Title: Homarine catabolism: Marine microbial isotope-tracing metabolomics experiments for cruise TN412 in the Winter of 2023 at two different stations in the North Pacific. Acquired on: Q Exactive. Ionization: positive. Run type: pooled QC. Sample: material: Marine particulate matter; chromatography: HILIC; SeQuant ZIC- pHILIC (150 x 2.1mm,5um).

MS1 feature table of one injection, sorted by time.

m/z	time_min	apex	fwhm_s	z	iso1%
149.023	12.26	3.2e5	66	-	-
90.055	12.26	3.0e5	10	-	-
100.113	12.26	8.9e4	62	-	-
190.956	12.26	3.2e4	19	-	-
72.045	12.26	3.2e4	21	-	-
130.159	12.27	3.2e4	76	-	-
95.050	12.29	1.0e5	9	-	-
87.045	12.32	5.1e4	11	-	-
498.951	12.32	3.1e4	14	-	-
542.940	12.32	3.1e4	6	-	-
501.914	12.32	3.0e4	35	-	-
60.058	12.33	4.5e4	11	-	-
166.098	12.33	2.8e4	168	-	-
500.949	12.33	2.8e4	20	-	-
168.044	12.35	5.4e4	52	-	-
160.012	12.35	4.8e4	47	-	-
141.005	12.35	4.4e4	16	-	-
114.956	12.35	3.3e4	12	-	-
148.060	12.36	3.5e5	11	-	-
94.546	12.38	7.0e4	20	-	-
95.050	12.40	1.1e5	15	-	-
348.070	12.40	9.0e4	13	-	-
88.040	12.40	5.7e4	14	-	-
93.070	12.41	7.8e4	114	-	-
117.066	12.41	4.0e4	15	-	-
178.123	12.41	3.7e4	42	-	-
164.981	12.41	3.3e4	35	-	-
61.040	12.43	2.9e5	47	-	-
104.107	12.43	2.6e5	29	-	-
210.097	12.43	2.9e4	10	-	-
162.076	12.43	2.9e4	9	-	-
60.045	12.44	1.0e5	106	-	-
169.046	12.46	3.7e4	10	-	-
67.042	12.46	2.9e4	33	-	-
292.014	12.47	1.1e5	203	-	-
250.052	12.47	3.5e4	12	-	-
210.073	12.47	2.8e4	7	-	-
248.170	12.49	2.8e4	154	-	-
122.007	12.50	2.1e5	87	-	-
76.040	12.50	1.6e5	12	-	-
180.062	12.50	9.9e4	10	-	-
114.119	12.50	7.5e4	164	-	-
125.108	12.50	3.2e4	99	-	-
102.128	12.50	3.0e4	47	-	-
144.982	12.52	2.2e5	298	-	-
113.110	12.52	9.5e4	41	-	-
238.052	12.52	6.4e4	10	-	-
274.274	12.52	3.6e4	58	-	-
225.043	12.52	3.2e4	12	-	-
216.063	12.54	7.1e4	11	-	-
125.082	12.54	6.7e4	69	-	-
225.207	12.54	6.3e4	213	-	-
190.071	12.54	5.9e4	10	-	-
112.051	12.54	3.4e4	36	-	-
97.992	12.55	3.1e5	44	-	-
212.074	12.55	4.2e4	5	-	-
165.114	12.55	3.2e4	97	-	-
118.062	12.57	1.2e5	10	-	-
94.546	12.57	6.5e4	10	-	-
141.005	12.57	3.4e4	13	-	-
85.042	12.58	4.0e4	5	-	-
274.140	12.58	3.0e4	9	-	-
88.076	12.60	2.6e5	15	-	-
175.071	12.60	9.6e4	10	-	-
60.058	12.60	5.2e4	20	-	-
96.089	12.61	1.8e5	31	-	-
110.072	12.63	7.8e4	55	-	-
88.076	12.64	2.4e5	4	-	-
150.067	12.64	9.7e4	4	-	-
95.024	12.64	7.7e4	75	-	-
95.050	12.64	7.5e4	7	-	-
151.064	12.64	3.8e4	6	-	-
246.156	12.64	3.4e4	13	-	-
101.027	12.66	6.3e4	5	-	-
313.176	12.66	3.4e4	9	-	-
270.148	12.66	2.9e4	19	-	-
125.071	12.67	6.6e4	78	-	-
133.060	12.67	4.7e4	8	-	-
227.034	12.67	3.0e4	8	-	-
165.064	12.67	3.0e4	93	-	-
233.038	12.69	1.3e5	11	-	-
152.074	12.69	1.2e5	9	-	-
292.063	12.69	1.1e5	12	-	-
229.067	12.69	8.0e4	9	-	-
317.083	12.69	7.0e4	7	-	-
103.052	12.69	3.5e4	8	-	-
226.180	12.69	3.1e4	24	-	-
102.055	12.71	3.0e5	7	1	8
211.056	12.71	2.3e5	11	-	-
252.083	12.71	1.9e5	10	1	16
136.064	12.71	1.9e5	9	-	-
153.071	12.71	1.8e5	9	-	-
151.071	12.71	1.7e5	9	-	-
135.067	12.71	1.6e5	8	-	-
131.047	12.71	1.5e5	9	1	15
88.058	12.71	1.4e5	9	-	-
152.068	12.71	1.3e5	10	-	-
85.042	12.71	1.2e5	9	-	-
146.980	12.71	1.1e5	168	-	-
285.144	12.71	9.7e4	15	2	52
234.077	12.71	7.8e4	8	-	-
291.029	12.71	6.9e4	12	-	-
165.051	12.71	5.6e4	8	-	-
135.060	12.71	4.7e4	6	-	-
398.041	12.71	4.5e4	11	-	-
107.066	12.71	4.5e4	8	-	-
96.045	12.71	4.2e4	25	-	-
87.049	12.71	4.1e4	9	-	-
357.027	12.71	3.9e4	13	-	-
339.065	12.71	3.5e4	9	-	-
134.057	12.71	3.3e4	8	-	-
327.037	12.71	3.3e4	8	-	-
106.069	12.71	3.2e4	10	-	-
258.097	12.71	2.9e4	6	-	-
88.076	12.72	2.6e5	49	-	-
89.055	12.72	2.3e5	9	-	-
241.155	12.72	5.7e4	76	-	-
171.076	12.72	4.1e4	9	-	-
294.060	12.72	4.0e4	11	-	-
217.070	12.72	3.8e4	13	-	-
213.054	12.72	3.4e4	10	-	-
134.063	12.72	3.2e4	10	-	-
350.053	12.72	3.2e4	14	-	-
161.128	12.72	3.1e4	19	-	-
97.992	12.74	2.7e5	7	-	-
168.078	12.74	3.2e4	16	-	-
176.103	12.75	3.1e5	10	1	7
159.076	12.75	2.1e5	11	-	-
95.050	12.75	8.0e4	5	-	-
106.087	12.75	6.8e4	126	-	-
293.064	12.75	4.1e4	12	-	-
336.053	12.75	3.7e4	11	-	-
114.559	12.75	3.1e4	10	-	-
259.031	12.78	1.1e5	9	-	-
236.113	12.80	6.1e4	16	-	-
297.049	12.80	3.3e4	72	-	-
184.073	12.84	2.2e5	14	1	11
336.096	12.84	8.0e4	10	-	-
96.081	12.84	5.7e4	111	-	-
113.109	12.86	9.4e4	10	-	-
162.076	12.88	1.0e5	7	-	-
95.050	12.88	8.1e4	9	-	-
144.066	12.88	4.3e4	11	-	-
88.051	12.88	2.9e4	62	-	-
162.984	12.89	4.0e4	119	-	-
151.112	12.91	3.0e4	75	-	-
117.103	12.91	2.9e4	28	-	-
97.992	12.92	3.2e5	12	-	-
197.041	12.94	4.4e4	12	-	-
134.045	12.95	2.4e5	10	1	6
360.150	12.95	6.1e4	15	-	-
88.040	12.95	3.7e4	10	-	-
141.005	12.95	3.7e4	48	-	-
219.023	12.97	3.2e4	13	-	-
278.047	12.97	3.0e4	10	-	-
238.067	12.97	2.9e4	8	-	-
60.058	13.00	4.6e4	8	-	-
61.040	13.02	2.2e5	16	-	-
95.050	13.02	9.1e4	9	-	-
94.546	13.02	6.6e4	7	-	-
234.185	13.03	3.0e4	44	-	-
336.326	13.05	3.3e4	60	-	-
124.038	13.08	6.8e4	216	-	-
270.012	13.09	4.2e4	22	-	-
353.936	13.09	4.1e4	14	-	-
125.045	13.11	7.9e4	214	-	-
94.546	13.11	6.7e4	19	-	-
166.071	13.11	4.4e4	140	-	-
98.072	13.13	2.8e5	215	-	-
73.077	13.13	1.9e5	4	-	-
113.110	13.13	9.4e4	154	-	-
112.087	13.13	9.0e4	4	3	22
101.071	13.13	8.2e4	6	-	-
140.082	13.13	3.9e4	8	-	-
240.986	13.13	2.9e4	38	-	-
112.051	13.14	4.8e4	11	-	-
275.135	13.14	3.6e4	10	-	-
396.037	13.14	2.9e4	97	-	-
61.040	13.17	2.3e5	7	-	-
247.129	13.17	3.0e4	10	-	-
112.051	13.19	3.4e4	7	-	-
237.954	13.19	2.8e4	19	-	-
183.028	13.20	2.9e5	210	-	-
124.087	13.20	1.7e5	14	-	-
95.050	13.20	8.5e4	7	-	-
120.972	13.20	6.1e4	38	-	-
168.029	13.20	3.2e4	17	-	-
195.975	13.20	2.9e4	33	-	-
314.002	13.22	5.9e4	138	-	-
64.017	13.22	4.9e4	20	-	-
415.982	13.22	2.8e4	7	-	-
98.985	13.23	4.1e4	17	-	-
271.008	13.23	3.5e4	36	-	-
60.058	13.25	5.0e4	26	-	-
167.068	13.25	3.8e4	67	-	-
86.097	13.26	1.9e5	79	-	-
233.112	13.28	5.6e4	17	-	-
75.056	13.30	2.1e5	130	-	-
263.036	13.31	3.6e4	10	-	-
112.051	13.31	2.9e4	12	-	-
198.008	13.36	4.0e4	21	-	-
142.054	13.37	7.4e4	179	-	-
88.113	13.37	5.2e4	194	-	-
223.056	13.37	4.5e4	9	-	-
215.088	13.39	3.0e4	10	-	-
181.122	13.39	3.0e4	11	-	-
61.040	13.40	2.5e5	29	-	-
437.997	13.40	5.1e4	79	-	-
185.026	13.40	3.0e4	18	-	-
222.023	13.40	2.9e4	12	-	-
95.050	13.42	7.0e4	5	-	-
95.050	13.47	8.6e4	5	-	-
96.089	13.48	1.7e5	46	-	-
124.087	13.50	1.6e5	27	-	-
163.033	13.50	3.0e4	40	-	-
102.034	13.59	2.9e4	7	-	-
60.058	13.61	4.6e4	6	-	-
115.095	13.61	3.2e4	10	-	-
88.076	13.62	2.4e5	8	-	-
72.081	13.62	1.2e5	155	-	-
94.546	13.62	7.1e4	7	-	-
76.076	13.62	5.2e4	24	-	-
95.050	13.64	8.8e4	11	-	-
70.066	13.64	7.1e4	22	-	-
542.940	13.67	3.7e4	103	-	-
128.954	13.67	2.8e4	91	-	-
239.985	13.68	1.0e5	128	-	-
99.056	13.68	9.3e4	97	-	-
112.062	13.68	6.9e4	17	-	-
60.058	13.68	4.7e4	7	-	-
123.007	13.68	4.4e4	73	-	-
97.040	13.68	3.7e4	30	-	-
112.175	13.72	3.0e4	8	-	-
112.051	13.73	3.1e4	7	-	-
150.027	13.73	3.0e4	21	-	-
88.076	13.75	2.6e5	62	-	-
95.061	13.75	8.4e4	129	-	-
95.024	13.75	7.0e4	77	-	-
128.082	13.75	2.8e4	48	-	-
197.008	13.76	1.2e5	125	-	-
111.067	13.76	3.9e4	76	-	-
222.112	13.76	3.0e4	34	-	-
439.995	13.76	2.9e4	67	-	-
152.055	13.78	1.1e5	8	-	-
201.039	13.79	6.2e4	123	-	-
60.058	13.79	4.9e4	7	-	-
167.047	13.79	4.7e4	29	-	-
500.949	13.79	3.3e4	46	-	-
97.992	13.81	3.4e5	58	-	-
95.050	13.81	9.1e4	6	-	-
94.546	13.81	6.7e4	17	-	-
61.040	13.82	2.8e5	13	-	-
139.123	13.82	3.6e4	34	-	-
290.269	13.82	3.0e4	177	-	-
130.086	13.82	2.9e4	142	-	-
88.051	13.86	3.4e4	9	-	-
77.039	13.86	3.3e4	45	-	-
111.092	13.86	2.9e4	39	-	-
124.087	13.87	1.6e5	96	-	-
186.944	13.87	2.9e4	33	-	-
110.072	13.89	5.5e4	60	-	-
222.953	13.89	2.8e4	19	-	-
95.050	13.90	9.7e4	10	-	-
227.018	13.93	8.0e4	130	-	-
96.089	13.95	1.5e5	193	-	-
314.998	13.95	4.9e4	130	-	-
60.058	13.96	4.7e4	10	-	-
219.989	13.96	3.8e4	100	-	-
180.044	13.98	4.0e4	45	-	-
138.027	13.98	3.0e4	80	-	-
285.093	13.98	2.8e4	9	-	-
139.018	14.00	3.5e5	158	-	-
97.992	14.00	3.2e5	6	-	-
225.021	14.00	2.3e5	211	-	-
151.035	14.00	4.5e4	147	-	-
94.546	14.01	7.4e4	21	-	-
131.118	14.01	3.6e4	11	-	-
112.051	14.01	3.2e4	4	-	-
256.166	14.01	3.0e4	17	-	-
141.005	14.03	4.5e4	21	-	-
114.559	14.03	3.3e4	20	-	-
221.023	14.04	6.3e4	128	-	-
60.058	14.04	3.8e4	4	-	-
84.064	14.09	4.2e4	99	-	-
231.983	14.10	6.5e4	131	-	-
60.058	14.10	4.4e4	8	-	-
61.040	14.12	2.7e5	26	-	-
124.051	14.12	3.1e4	157	-	-
95.050	14.14	8.1e4	4	-	-
124.004	14.14	3.3e4	65	-	-
397.972	14.14	2.9e4	15	-	-
142.052	14.15	2.4e5	215	-	-
122.007	14.15	2.2e5	85	-	-
313.000	14.15	1.7e5	211	-	-
243.016	14.15	3.1e4	71	-	-
237.987	14.17	2.1e5	129	-	-
118.035	14.17	7.9e4	92	-	-
141.005	14.17	3.7e4	11	-	-
523.895	14.18	3.2e4	67	-	-
94.546	14.23	8.7e4	34	-	-
414.981	14.24	5.6e4	128	-	-
60.058	14.24	4.2e4	6	-	-
95.050	14.26	8.8e4	7	-	-
219.005	14.26	4.0e4	14	-	-
279.001	14.26	3.6e4	63	-	-
199.041	14.28	2.1e5	132	-	-
125.082	14.28	5.7e4	67	-	-
122.007	14.31	2.0e5	38	-	-
93.070	14.31	6.1e4	7	-	-
308.990	14.31	2.8e4	8	-	-
269.010	14.32	1.2e5	212	-	-
223.986	14.32	6.7e4	129	-	-
303.959	14.32	4.1e4	11	-	-
313.143	14.32	3.6e4	33	-	-
416.979	14.32	2.9e4	46	-	-
647.883	14.32	2.9e4	39	-	-
403.135	14.34	3.4e4	10	-	-
295.978	14.35	2.9e4	8	-	-
238.988	14.37	8.1e4	132	-	-
226.021	14.37	6.6e4	119	-	-
141.005	14.38	3.8e4	22	-	-
143.040	14.38	3.0e4	74	-	-
307.956	14.38	2.8e4	7	-	-
95.050	14.40	1.1e5	10	-	-
80.050	14.40	8.2e4	241	-	-
126.041	14.46	7.2e4	174	-	-
200.042	14.46	6.0e4	126	-	-
215.089	14.48	4.0e4	8	-	-
60.058	14.52	4.1e4	17	-	-
95.050	14.54	1.1e5	7	-	-
396.970	14.54	4.7e4	36	-	-
143.048	14.59	2.7e5	215	-	-
313.176	14.59	2.8e4	30	-	-
318.112	14.60	7.8e4	134	-	-
267.976	14.62	3.4e4	24	-	-
60.058	14.63	4.8e4	7	-	-
94.546	14.65	6.4e4	14	-	-
256.165	14.65	2.9e4	30	-	-
277.199	14.66	1.0e5	673	-	-
239.021	14.70	3.4e5	132	-	-
164.128	14.70	4.1e4	32	-	-
282.030	14.70	3.7e4	49	-	-
502.915	14.70	2.9e4	27	-	-
75.056	14.71	2.3e5	89	-	-
241.019	14.71	1.4e5	130	-	-
501.914	14.71	4.1e4	36	-	-
97.992	14.73	3.4e5	5	-	-
88.076	14.73	2.4e5	4	1	9
352.980	14.76	3.1e4	39	-	-
216.005	14.77	7.6e4	14	-	-
160.012	14.77	6.1e4	30	-	-
142.002	14.77	5.3e4	17	-	-
141.005	14.77	4.9e4	16	-	-
120.972	14.77	4.5e4	11	-	-
236.953	14.77	3.9e4	126	-	-
61.040	14.79	3.4e5	80	-	-
83.015	14.79	1.5e5	216	-	-
60.058	14.79	4.2e4	20	-	-
190.956	14.79	3.5e4	12	-	-
159.016	14.80	5.1e4	26	-	-
218.003	14.80	3.2e4	17	-	-
176.025	14.80	2.9e4	72	-	-
143.030	14.82	6.8e4	20	-	-
214.971	14.82	4.2e4	11	-	-
140.004	14.84	2.1e5	50	-	-
259.147	14.84	3.8e4	14	-	-
123.117	14.84	3.3e4	33	-	-
217.006	14.84	3.2e4	11	-	-
151.112	14.85	3.2e4	26	-	-
196.961	14.85	3.1e4	15	-	-
158.015	14.87	2.1e5	50	-	-
77.039	14.87	5.3e4	12	-	-
116.989	14.87	3.8e4	11	-	-
114.956	14.87	2.9e4	13	-	-
88.076	14.88	2.4e5	58	-	-
84.012	14.88	1.9e5	133	-	-
155.982	14.88	1.1e5	140	-	-
118.035	14.88	9.1e4	42	-	-
166.046	14.90	3.0e5	217	-	-
102.022	14.90	1.3e5	69	-	-
224.979	14.93	1.0e5	5	-	-
242.977	14.93	9.4e4	5	-	-
284.004	14.93	6.8e4	5	-	-
95.050	14.94	1.6e5	14	1	11
384.934	14.94	7.5e4	3	-	-
348.967	14.94	5.8e4	5	-	-
125.020	14.94	4.7e4	19	-	-
92.037	14.96	3.3e5	45	-	-
98.072	14.96	1.9e5	69	-	-
212.074	14.96	5.8e4	47	-	-
77.039	14.96	5.4e4	7	-	-
396.914	14.96	3.0e4	5	-	-
256.263	14.97	1.7e5	458	-	-
124.051	14.97	3.0e4	21	-	-
218.975	15.01	1.4e5	31	-	-
93.070	15.01	7.9e4	224	-	-
139.988	15.01	3.2e4	38	-	-
137.983	15.02	1.5e5	22	-	-
222.008	15.02	1.1e5	32	-	-
251.985	15.02	6.4e4	66	-	-
